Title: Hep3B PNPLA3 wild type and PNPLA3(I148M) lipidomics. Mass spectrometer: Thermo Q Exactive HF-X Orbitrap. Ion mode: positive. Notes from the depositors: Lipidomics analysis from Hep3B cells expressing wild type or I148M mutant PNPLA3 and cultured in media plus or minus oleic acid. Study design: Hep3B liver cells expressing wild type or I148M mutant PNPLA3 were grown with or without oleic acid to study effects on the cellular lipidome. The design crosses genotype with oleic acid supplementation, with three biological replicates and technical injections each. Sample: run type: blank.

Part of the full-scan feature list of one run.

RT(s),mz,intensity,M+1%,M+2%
650,216.159,1.7e5,-,-
650,855.148,1.6e5,81,-
650,244.154,1.6e5,-,-
650,743.677,7.7e5,-,-
650,818.193,5.2e5,67,-
650,817.192,4.4e5,-,-
650,890.244,2.2e5,-,-
650,716.631,2.0e5,-,-
650,281.248,1.6e5,-,-
650,604.384,1.5e5,-,-
651,716.666,5.6e5,56,-
651,861.230,5.2e5,52,49
651,550.484,2.1e5,-,-
651,830.770,1.5e5,-,-
651,645.629,1.5e5,-,-
652,723.574,7.6e5,58,-
652,386.341,5.6e5,30,-
652,814.775,5.3e5,67,-
652,700.637,3.2e5,-,-
652,519.489,2.0e5,-,-
652,848.630,1.6e5,-,-
652,681.596,1.6e5,-,-
653,758.676,7.9e5,-,-
653,747.664,3.0e5,-,-
653,276.119,2.0e5,-,-
653,273.185,1.6e5,-,-
653,202.180,1.6e5,-,-
653,561.571,1.4e5,-,-
654,784.727,3.8e5,-,-
654,680.407,1.9e5,-,-
654,487.014,1.7e5,-,-
655,725.579,2.2e5,-,-
655,211.093,2.0e5,-,-
655,262.237,1.5e5,-,-
656,785.731,3.0e5,-,-
657,647.644,6.3e5,-,-
657,214.184,3.8e5,-,-
658,341.108,7.5e5,-,-
658,1013.304,6.6e5,75,51
658,355.069,5.6e5,-,-
658,1012.304,4.7e5,-,-
658,211.133,4.0e5,-,-
658,878.641,2.0e5,-,-
658,616.490,2.0e5,-,-
658,249.824,1.9e5,-,-
658,805.607,1.8e5,-,-
659,1000.165,7.5e5,-,-
659,663.639,4.7e5,43,-
659,1039.314,4.5e5,-,-
659,489.145,4.3e5,-,-
659,1000.385,4.2e5,-,-
659,429.088,2.8e5,-,-
659,250.067,2.8e5,-,-
659,401.075,2.8e5,-,-
659,302.789,2.7e5,-,-
659,249.567,2.5e5,-,-
659,568.494,2.5e5,-,-
659,249.574,2.5e5,-,-
659,249.818,2.4e5,-,-
659,250.074,2.4e5,-,-
659,999.871,2.2e5,-,-
659,503.493,2.2e5,-,-
660,445.120,6.9e5,44,37
660,989.130,5.4e5,-,-
660,1007.574,5.2e5,99,-
660,990.118,5.0e5,-,-
660,214.179,4.5e5,-,-
660,991.102,4.2e5,-,-
660,318.300,2.8e5,-,-
660,992.089,2.7e5,-,-
660,356.909,2.3e5,-,-
660,442.337,2.0e5,-,-
660,281.295,1.7e5,-,-
660,345.067,2.4e5,-,-
660,448.337,2.3e5,-,-
660,738.744,2.3e5,-,-
660,226.180,2.0e5,-,-
660,437.435,1.9e5,-,-
660,281.247,1.9e5,-,-
660,246.170,1.8e5,-,-
661,733.553,4.3e5,-,-
661,648.648,4.3e5,-,-
661,689.640,3.6e5,-,-
661,578.127,2.8e5,-,-
661,595.160,2.5e5,-,-
661,968.204,2.0e5,-,-
661,506.038,1.7e5,-,-
662,710.693,6.2e5,-,-
662,231.093,2.3e5,-,-
662,651.428,2.2e5,-,-
663,1071.213,2.2e5,-,-
663,202.180,1.9e5,-,-
663,487.014,1.5e5,-,-
663,216.159,1.5e5,-,-
664,605.802,3.1e5,-,-
664,969.205,2.1e5,-,-
664,1049.200,2.1e5,-,-
664,837.218,1.8e5,-,-
664,335.125,1.7e5,-,-
664,723.708,1.7e5,-,-
